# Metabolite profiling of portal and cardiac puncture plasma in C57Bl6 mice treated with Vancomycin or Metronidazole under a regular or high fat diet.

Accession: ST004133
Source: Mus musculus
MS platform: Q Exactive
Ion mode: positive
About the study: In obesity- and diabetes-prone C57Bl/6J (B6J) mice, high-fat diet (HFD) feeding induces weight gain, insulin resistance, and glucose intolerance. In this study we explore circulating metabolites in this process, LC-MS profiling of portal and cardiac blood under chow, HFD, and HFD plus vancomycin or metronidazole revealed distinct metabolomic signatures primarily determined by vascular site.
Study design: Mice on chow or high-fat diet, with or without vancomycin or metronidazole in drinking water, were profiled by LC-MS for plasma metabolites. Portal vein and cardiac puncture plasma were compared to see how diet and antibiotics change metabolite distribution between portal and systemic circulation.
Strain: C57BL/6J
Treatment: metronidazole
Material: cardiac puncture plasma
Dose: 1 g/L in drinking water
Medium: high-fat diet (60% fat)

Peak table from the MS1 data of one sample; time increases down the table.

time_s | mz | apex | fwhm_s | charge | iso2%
378 | 87.055 | 2.2e5 | 6 | - | -
379 | 133.060 | 1.0e6 | 2 | - | -
379 | 278.123 | 2.5e5 | 2 | - | -
379 | 138.091 | 2.4e5 | 1 | - | -
379 | 464.310 | 2.1e5 | 2 | - | -
379 | 118.086 | 1.8e5 | 1 | - | -
379 | 160.031 | 1.8e5 | 2 | - | -
379 | 286.272 | 5.8e5 | 3 | - | -
379 | 198.184 | 5.5e5 | 20 | - | -
379 | 467.295 | 2.5e5 | 2 | - | -
379 | 80.020 | 2.4e5 | 5 | - | -
379 | 169.985 | 1.1e6 | 3 | - | -
379 | 124.086 | 5.0e5 | 5 | - | -
379 | 341.081 | 3.2e5 | 2 | - | -
379 | 388.130 | 2.8e5 | 3 | - | -
379 | 300.199 | 2.8e5 | 7 | - | -
380 | 451.088 | 4.1e5 | 3 | 1 | -
380 | 151.096 | 6.5e5 | 17 | - | -
380 | 331.121 | 2.4e5 | 1 | - | -
380 | 100.111 | 1.9e5 | 2 | - | -
380 | 196.153 | 1.8e5 | 4 | - | -
380 | 146.153 | 1.7e5 | 2 | - | -
380 | 132.101 | 4.7e5 | 4 | - | -
380 | 257.094 | 4.3e5 | 4 | - | -
380 | 140.999 | 3.8e5 | 12 | - | -
380 | 199.041 | 2.1e5 | 3 | - | -
380 | 141.065 | 2.0e5 | 3 | - | -
380 | 114.091 | 1.7e5 | 8 | - | -
380 | 173.164 | 7.9e5 | 3 | 1 | -
380 | 146.979 | 6.7e5 | 12 | - | -
380 | 457.310 | 3.3e5 | 2 | - | -
380 | 240.179 | 2.5e5 | 5 | - | -
381 | 163.132 | 7.1e5 | 19 | 1 | -
381 | 438.295 | 4.3e5 | 3 | 1 | -
381 | 139.122 | 2.2e5 | 5 | - | -
381 | 327.065 | 2.3e6 | 4 | 1 | 2
381 | 476.304 | 1.5e6 | 4 | 1 | 4
381 | 423.268 | 9.8e5 | 3 | 1 | -
381 | 220.107 | 2.6e5 | 3 | - | -
381 | 349.047 | 1.8e5 | 2 | - | -
381 | 605.919 | 1.8e5 | 2 | 2 | -
381 | 81.017 | 1.1e6 | 19 | - | -
381 | 342.137 | 3.3e5 | 1 | - | -
381 | 132.076 | 3.0e5 | 1 | - | -
381 | 387.081 | 2.3e5 | 3 | - | -
381 | 162.075 | 2.1e5 | 2 | - | -
381 | 130.060 | 1.7e5 | 8 | - | -
382 | 365.103 | 1.9e5 | 4 | - | -
382 | 481.259 | 1.9e5 | 3 | - | -
382 | 349.119 | 3.6e5 | 3 | - | -
382 | 548.272 | 2.4e5 | 3 | 1 | -
382 | 204.029 | 1.8e5 | 2 | - | -
383 | 221.090 | 3.1e5 | 2 | - | -
383 | 255.078 | 2.5e5 | 3 | - | -
383 | 175.086 | 2.4e5 | 3 | - | -
383 | 160.075 | 1.7e6 | 3 | 1 | -
383 | 455.331 | 1.9e5 | 3 | 1 | -
383 | 560.324 | 1.5e6 | 6 | 1 | 8
383 | 177.101 | 9.9e5 | 3 | 1 | -
383 | 104.061 | 7.3e5 | 2 | - | -
383 | 606.136 | 6.4e5 | 4 | 1 | -
383 | 565.279 | 5.5e5 | 4 | 1 | -
383 | 121.087 | 2.8e5 | 4 | - | -
383 | 135.101 | 2.6e5 | 12 | - | -
383 | 100.075 | 2.1e5 | 8 | - | -
383 | 281.111 | 1.8e6 | 3 | 1 | -
383 | 186.029 | 5.4e5 | 4 | - | -
383 | 504.304 | 4.5e5 | 3 | - | -
383 | 103.053 | 2.3e5 | 3 | - | -
384 | 138.091 | 4.4e5 | 4 | - | -
384 | 217.103 | 3.4e5 | 7 | - | -
384 | 220.062 | 2.0e5 | 3 | - | -
384 | 296.093 | 2.8e5 | 3 | - | -
384 | 226.052 | 2.6e6 | 4 | 1 | -
384 | 604.141 | 2.6e6 | 3 | 1 | -
384 | 425.078 | 1.8e6 | 4 | 1 | 12
384 | 203.052 | 7.7e5 | 5 | - | -
384 | 121.064 | 5.9e5 | 3 | - | -
384 | 626.122 | 5.9e5 | 3 | - | -
384 | 524.272 | 3.3e5 | 3 | 1 | -
384 | 514.610 | 2.0e5 | 3 | - | -
384 | 703.501 | 1.7e5 | 3 | 2 | -
384 | 244.082 | 1.2e6 | 4 | - | -
384 | 258.190 | 2.7e5 | 3 | - | -
385 | 261.129 | 1.7e5 | 5 | - | -
385 | 128.081 | 1.8e5 | 3 | - | -
385 | 648.374 | 1.7e5 | 2 | - | -
385 | 627.123 | 1.6e5 | 3 | - | -
385 | 480.306 | 2.0e6 | 3 | 1 | -
385 | 193.096 | 4.9e5 | 3 | 1 | -
385 | 122.096 | 3.3e5 | 15 | - | -
385 | 308.192 | 2.4e5 | 3 | - | -
385 | 256.174 | 2.1e5 | 12 | - | -
385 | 316.209 | 2.1e5 | 2 | - | -
385 | 468.306 | 1.7e5 | 2 | - | -
385 | 246.015 | 1.0e6 | 6 | - | -
385 | 512.464 | 2.8e5 | 3 | 1 | -
386 | 216.084 | 7.2e5 | 20 | - | -
386 | 202.045 | 6.4e5 | 1 | - | -
386 | 244.225 | 3.5e5 | 3 | - | -
386 | 126.054 | 1.7e5 | 5 | - | -
386 | 205.096 | 2.9e5 | 3 | - | -
386 | 272.231 | 3.3e5 | 3 | - | -
386 | 173.077 | 2.9e5 | 9 | - | -
387 | 264.050 | 7.5e5 | 3 | 1 | 10
387 | 128.070 | 1.8e5 | 2 | - | -
387 | 500.272 | 5.7e5 | 3 | 1 | -
387 | 285.288 | 3.9e5 | 3 | - | -
387 | 277.174 | 2.7e5 | 3 | - | -
387 | 443.294 | 1.7e6 | 4 | - | -
387 | 315.135 | 9.2e5 | 3 | 1 | -
387 | 220.135 | 8.1e5 | 3 | - | -
387 | 385.376 | 4.8e5 | 3 | 1 | -
387 | 441.279 | 4.6e5 | 3 | - | -
387 | 116.106 | 2.3e5 | 17 | - | -
388 | 476.272 | 6.3e5 | 3 | 1 | -
388 | 762.459 | 3.8e5 | 2 | 1 | -
388 | 444.298 | 3.5e5 | 3 | - | -
388 | 639.331 | 8.7e5 | 3 | - | -
388 | 203.109 | 2.7e5 | 2 | - | -
389 | 120.080 | 1.8e6 | 3 | 1 | -
389 | 353.142 | 1.1e6 | 4 | 1 | -
389 | 617.349 | 8.2e5 | 3 | 1 | -
389 | 77.293 | 3.5e5 | 3 | - | -
389 | 158.026 | 8.4e5 | 23 | - | -
389 | 640.334 | 4.4e5 | 2 | - | -
389 | 264.194 | 2.5e5 | 3 | - | -
389 | 90.274 | 2.3e5 | 2 | - | -
390 | 661.312 | 3.0e5 | 3 | 1 | -
390 | 128.070 | 1.7e5 | 8 | - | -
390 | 373.123 | 4.7e5 | 3 | - | -
390 | 367.267 | 2.0e5 | 5 | - | -
390 | 786.592 | 1.7e5 | 7 | - | -
390 | 449.281 | 2.5e6 | 5 | - | -
390 | 409.288 | 2.2e6 | 5 | 1 | -
390 | 171.148 | 1.6e6 | 4 | 1 | -
390 | 156.137 | 5.6e5 | 4 | - | -
390 | 272.206 | 9.9e5 | 5 | 1 | -
390 | 254.196 | 2.2e5 | 5 | - | -
390 | 214.655 | 2.0e5 | 5 | - | -
391 | 106.823 | 4.0e5 | 6 | - | -
391 | 100.111 | 6.7e5 | 3 | 1 | -
391 | 156.101 | 5.5e5 | 5 | 1 | -
391 | 146.153 | 3.9e5 | 3 | - | -
391 | 128.106 | 5.7e5 | 5 | - | -
391 | 86.096 | 1.9e5 | 2 | - | -
391 | 114.091 | 1.8e5 | 5 | - | -
391 | 193.149 | 1.7e5 | 2 | - | -
392 | 214.154 | 7.3e5 | 5 | - | -
392 | 450.285 | 4.7e5 | 6 | - | -
392 | 75.099 | 2.8e5 | 17 | - | -
392 | 90.976 | 4.7e5 | 6 | - | -
392 | 173.077 | 3.1e5 | 4 | - | -
392 | 171.185 | 2.2e5 | 6 | - | -
392 | 136.047 | 1.2e6 | 1 | - | -
392 | 394.182 | 8.5e5 | 5 | 1 | -
392 | 124.086 | 5.0e5 | 13 | - | -
392 | 217.103 | 2.1e5 | 4 | - | -
392 | 102.127 | 1.1e6 | 17 | - | -
392 | 399.305 | 9.4e5 | 3 | 1 | -
392 | 101.070 | 8.2e5 | 11 | - | -
393 | 236.185 | 1.9e5 | 2 | - | -
393 | 200.073 | 4.0e5 | 3 | - | -
393 | 204.058 | 2.9e5 | 3 | - | -
393 | 357.345 | 2.8e5 | 3 | 1 | -
393 | 158.153 | 2.6e5 | 4 | - | -
393 | 248.101 | 1.7e5 | 3 | - | -
393 | 256.098 | 1.7e5 | 2 | - | -
394 | 396.179 | 2.6e5 | 6 | - | -
394 | 249.105 | 2.0e6 | 2 | 1 | -
394 | 289.045 | 7.9e5 | 3 | 1 | 46
394 | 376.164 | 3.2e5 | 2 | 1 | -
394 | 201.068 | 2.9e5 | 3 | - | -
394 | 456.402 | 2.2e5 | 2 | - | -
394 | 467.292 | 1.8e5 | 2 | 1 | -
394 | 790.566 | 2.2e6 | 2 | 1 | -
394 | 115.062 | 1.1e6 | 3 | - | -
394 | 520.330 | 1.0e6 | 3 | 1 | 8
394 | 86.071 | 5.8e5 | 3 | - | -
394 | 489.222 | 4.6e5 | 2 | 1 | -
394 | 245.184 | 1.9e5 | 3 | - | -
394 | 609.303 | 1.9e5 | 4 | - | -
395 | 790.602 | 1.4e6 | 3 | 1 | 11
395 | 160.132 | 7.3e5 | 3 | 1 | -
395 | 605.353 | 3.1e5 | 5 | - | -
395 | 467.240 | 1.8e5 | 2 | - | -
395 | 354.182 | 1.4e6 | 3 | 1 | 5
395 | 454.386 | 4.0e5 | 3 | 1 | -
395 | 286.128 | 2.1e5 | 3 | - | -
395 | 766.603 | 5.7e5 | 3 | 1 | 13
395 | 155.081 | 3.4e5 | 3 | - | -
395 | 780.617 | 2.4e5 | 3 | 1 | -
395 | 372.161 | 1.9e5 | 2 | - | -
395 | 350.180 | 1.7e5 | 3 | - | -
396 | 604.350 | 9.9e5 | 5 | - | -
396 | 280.073 | 7.6e5 | 3 | - | -
396 | 259.103 | 2.2e5 | 3 | 1 | -
396 | 115.069 | 2.6e6 | 2 | - | -
396 | 86.948 | 2.3e5 | 1 | - | -
397 | 415.300 | 6.1e5 | 3 | - | -
397 | 795.601 | 1.8e6 | 4 | - | -
397 | 86.949 | 8.7e5 | 1 | - | -
397 | 87.060 | 3.9e5 | 1 | - | -
397 | 146.059 | 1.7e5 | 1 | - | -
398 | 74.096 | 1.9e6 | 1 | - | -
398 | 427.386 | 3.6e5 | 3 | 1 | -
398 | 796.576 | 2.8e6 | 3 | 1 | -
398 | 448.339 | 5.7e5 | 3 | 1 | -
398 | 452.371 | 2.2e5 | 3 | 1 | -
398 | 792.582 | 2.4e6 | 3 | 1 | -
398 | 87.060 | 1.4e6 | 2 | 1 | -
398 | 146.092 | 8.1e5 | 3 | 1 | -
398 | 798.623 | 1.8e5 | 4 | - | -
398 | 272.256 | 1.8e5 | 4 | - | -
399 | 87.061 | 2.0e6 | 2 | 1 | -
399 | 796.612 | 1.3e6 | 4 | - | -
399 | 206.093 | 1.9e5 | 3 | - | -
399 | 159.091 | 7.6e5 | 3 | - | -
399 | 195.638 | 3.6e5 | 3 | - | -
399 | 227.077 | 3.6e5 | 2 | - | -
399 | 132.080 | 2.5e5 | 3 | - | -
399 | 87.061 | 2.3e6 | 2 | - | -
399 | 118.064 | 3.0e5 | 6 | 1 | -
399 | 157.075 | 2.2e5 | 3 | - | -
399 | 797.616 | 6.4e5 | 4 | - | -
399 | 87.171 | 3.3e5 | 3 | - | -
399 | 146.059 | 2.9e5 | 3 | - | -
399 | 249.059 | 1.9e5 | 3 | - | -
400 | 428.371 | 2.8e6 | 3 | 1 | 5
400 | 87.060 | 1.5e6 | 1 | - | -
400 | 798.588 | 5.1e5 | 5 | 1 | -
400 | 329.314 | 3.0e5 | 2 | - | -
400 | 778.531 | 2.7e5 | 3 | - | -
401 | 742.569 | 8.9e5 | 3 | 1 | -
401 | 87.174 | 1.4e6 | 3 | - | -
401 | 87.173 | 7.7e5 | 4 | - | -
401 | 301.119 | 2.5e5 | 3 | - | -
402 | 196.646 | 6.6e5 | 3 | - | -
402 | 84.282 | 1.3e6 | 1 | - | -
402 | 87.622 | 5.7e5 | 3 | - | -
402 | 87.619 | 5.5e5 | 3 | - | -
402 | 209.091 | 4.3e5 | 3 | - | -
402 | 87.733 | 2.4e5 | 3 | - | -
402 | 196.897 | 2.4e5 | 3 | - | -
402 | 787.498 | 2.0e5 | 2 | - | -
402 | 84.282 | 2.5e6 | 1 | - | -
402 | 755.533 | 2.0e5 | 2 | - | -
402 | 84.393 | 1.0e6 | 2 | - | -
402 | 117.065 | 3.5e5 | 3 | - | -
402 | 771.599 | 2.7e5 | 5 | - | -
402 | 399.355 | 1.7e5 | 3 | - | -
403 | 773.616 | 4.2e5 | 5 | - | -
403 | 87.733 | 2.2e5 | 2 | - | -
403 | 193.095 | 1.9e5 | 1 | - | -
403 | 84.618 | 4.9e5 | 5 | - | -
403 | 85.840 | 1.7e5 | 4 | - | -
403 | 770.561 | 6.9e5 | 5 | 1 | -
404 | 424.339 | 2.4e6 | 3 | 1 | -
404 | 84.059 | 1.7e5 | 3 | - | -
404 | 84.507 | 1.7e6 | 5 | - | -
404 | 184.072 | 1.3e6 | 11 | - | -
404 | 84.619 | 8.3e5 | 4 | - | -
404 | 189.639 | 7.4e5 | 4 | - | -
404 | 189.889 | 2.8e5 | 4 | - | -
404 | 640.119 | 1.7e5 | 5 | - | -
405 | 84.616 | 2.2e5 | 2 | - | -
405 | 270.216 | 3.6e5 | 4 | - | -
405 | 775.632 | 2.2e5 | 4 | - | -
406 | 744.584 | 2.9e6 | 3 | 1 | -
406 | 744.547 | 1.6e6 | 3 | 1 | -
406 | 746.562 | 1.2e6 | 3 | 1 | -
406 | 769.551 | 3.7e5 | 2 | 2 | -
406 | 771.061 | 1.7e5 | 2 | - | -
406 | 774.628 | 3.8e5 | 5 | - | -
406 | 425.284 | 3.3e5 | 3 | - | -
406 | 781.045 | 2.7e5 | 3 | - | -
406 | 719.572 | 3.9e5 | 3 | - | -
406 | 754.529 | 3.2e5 | 3 | - | -
406 | 422.323 | 2.9e5 | 3 | - | -
406 | 776.606 | 2.1e5 | 3 | - | -
406 | 730.532 | 2.1e6 | 3 | 1 | -
406 | 398.324 | 2.1e6 | 3 | 1 | -
406 | 81.616 | 6.1e5 | 1 | - | -
406 | 84.731 | 1.8e5 | 3 | - | -
406 | 82.954 | 1.7e5 | 3 | - | -
407 | 402.346 | 3.0e5 | 2 | - | -
407 | 774.556 | 2.8e5 | 4 | 1 | -
407 | 81.393 | 1.9e5 | 3 | - | -
407 | 718.568 | 8.5e5 | 3 | - | -
407 | 748.576 | 7.0e5 | 3 | 1 | -
407 | 81.728 | 3.3e5 | 3 | - | -
407 | 768.543 | 1.7e5 | 3 | - | -
407 | 81.616 | 8.6e5 | 2 | - | -
407 | 564.355 | 7.8e5 | 4 | - | -
407 | 81.615 | 5.9e5 | 2 | - | -
407 | 228.073 | 5.7e5 | 3 | - | -
407 | 81.727 | 2.0e5 | 3 | - | -
407 | 204.075 | 1.8e5 | 2 | - | -
407 | 206.091 | 1.0e6 | 3 | 1 | -
407 | 232.081 | 6.1e5 | 3 | - | -
408 | 234.097 | 1.1e6 | 2 | 1 | -
408 | 720.547 | 4.4e5 | 3 | 1 | -
408 | 114.066 | 4.1e5 | 12 | - | -
408 | 174.135 | 7.5e5 | 1 | - | -
408 | 565.359 | 1.7e5 | 4 | - | -
408 | 101.070 | 7.1e5 | 5 | - | -
408 | 88.075 | 4.4e5 | 3 | - | -
409 | 648.375 | 1.8e6 | 3 | 1 | 9
409 | 720.583 | 1.7e6 | 4 | 1 | 10
409 | 706.532 | 1.4e6 | 3 | 1 | 11
409 | 301.283 | 1.3e6 | 3 | 1 | -
409 | 254.063 | 4.2e5 | 3 | - | -
409 | 245.094 | 2.2e5 | 3 | - | -
409 | 226.057 | 2.2e5 | 2 | - | -
409 | 369.283 | 2.0e5 | 3 | - | -
409 | 128.130 | 5.9e5 | 1 | - | -
409 | 371.324 | 4.5e5 | 3 | 1 | -
409 | 252.180 | 2.4e5 | 3 | 1 | -
409 | 180.137 | 2.2e5 | 3 | - | -
409 | 393.306 | 3.6e5 | 3 | - | -
409 | 653.330 | 2.8e5 | 4 | 1 | -
409 | 193.096 | 1.3e6 | 3 | 1 | -
409 | 347.140 | 8.5e5 | 3 | - | -
409 | 272.206 | 6.8e5 | 3 | 1 | -
410 | 128.130 | 2.0e6 | 1 | - | -
410 | 213.062 | 8.6e5 | 4 | 1 | -
410 | 396.308 | 8.2e5 | 3 | 1 | -
410 | 176.070 | 4.1e5 | 4 | - | -
410 | 728.514 | 1.8e5 | 4 | 1 | -
410 | 191.080 | 1.2e6 | 4 | 1 | -
410 | 127.124 | 4.8e5 | 1 | - | -
410 | 369.121 | 4.0e5 | 3 | 1 | -
410 | 250.178 | 2.2e5 | 4 | - | -
410 | 130.049 | 2.1e5 | 6 | - | -
410 | 144.981 | 1.3e6 | 5 | - | -
410 | 394.292 | 3.2e5 | 4 | 1 | -
410 | 146.979 | 7.3e5 | 5 | - | -
410 | 149.059 | 5.0e5 | 3 | 1 | -
410 | 167.083 | 2.3e5 | 3 | - | -
410 | 118.064 | 2.3e5 | 10 | - | -
410 | 190.085 | 2.0e5 | 3 | - | -
411 | 131.048 | 3.6e5 | 3 | - | -
411 | 221.091 | 5.4e5 | 4 | 1 | -
411 | 188.067 | 1.9e5 | 3 | - | -
411 | 192.104 | 1.9e5 | 3 | - | -
411 | 157.109 | 1.7e5 | 3 | - | -
411 | 210.049 | 1.8e6 | 3 | 1 | -
411 | 776.572 | 1.7e5 | 4 | 1 | -
411 | 172.123 | 1.7e5 | 3 | - | -
412 | 218.099 | 1.0e6 | 3 | 1 | -
412 | 127.124 | 1.0e6 | 3 | - | -
412 | 372.308 | 2.2e6 | 3 | 1 | 3
412 | 370.292 | 2.1e6 | 3 | 1 | -
412 | 130.158 | 5.8e5 | 5 | 1 | -
412 | 116.106 | 1.7e5 | 9 | - | -
413 | 151.096 | 3.4e5 | 12 | - | -
413 | 347.148 | 1.3e6 | 3 | 1 | 3
413 | 88.112 | 4.5e5 | 4 | 1 | -
413 | 275.108 | 2.0e5 | 4 | - | -
413 | 128.081 | 6.6e5 | 1 | - | -
414 | 102.127 | 2.6e6 | 2 | - | -
414 | 369.130 | 3.4e5 | 2 | 1 | -
414 | 112.086 | 2.2e5 | 4 | - | -
414 | 130.097 | 1.3e6 | 2 | 1 | -
414 | 101.070 | 9.0e5 | 5 | 1 | -
414 | 103.130 | 1.8e5 | 8 | - | -
415 | 173.077 | 4.7e5 | 5 | 1 | -
415 | 83.060 | 3.1e5 | 13 | - | -
415 | 124.086 | 3.6e5 | 12 | - | -
415 | 102.127 | 2.7e6 | 2 | - | -
415 | 128.081 | 1.6e6 | 3 | 1 | 8
415 | 286.221 | 5.1e5 | 3 | 1 | -
415 | 143.153 | 3.3e5 | 9 | 1 | -
415 | 158.153 | 5.5e5 | 4 | 1 | -
416 | 72.080 | 6.5e5 | 1 | - | -
416 | 368.276 | 4.3e5 | 4 | - | -
416 | 239.147 | 2.3e5 | 12 | - | -
416 | 198.184 | 4.4e5 | 38 | - | -
416 | 193.138 | 3.0e5 | 1 | - | -
416 | 206.091 | 1.8e5 | 3 | - | -
416 | 155.010 | 4.7e5 | 3 | - | -
417 | 229.201 | 2.0e5 | 2 | - | -
417 | 276.124 | 3.7e5 | 3 | 1 | -
417 | 172.160 | 1.8e5 | 2 | - | -
417 | 347.296 | 3.6e5 | 3 | - | -
417 | 276.094 | 1.7e5 | 2 | - | -
417 | 136.075 | 1.4e6 | 3 | 1 | -
417 | 73.084 | 2.5e5 | 3 | - | -
417 | 344.296 | 1.7e5 | 4 | - | -
418 | 165.054 | 2.0e6 | 3 | 1 | -
418 | 608.381 | 5.0e5 | 4 | 1 | -
418 | 90.976 | 4.3e5 | 4 | - | -
418 | 226.043 | 1.1e6 | 3 | - | -
418 | 154.122 | 4.1e5 | 3 | - | -
418 | 640.118 | 1.7e5 | 1 | - | -
418 | 234.156 | 1.4e6 | 5 | - | -
418 | 221.091 | 2.8e5 | 2 | - | -
418 | 173.152 | 5.3e5 | 3 | - | -
418 | 613.334 | 2.9e5 | 3 | - | -
418 | 123.043 | 2.6e5 | 3 | - | -
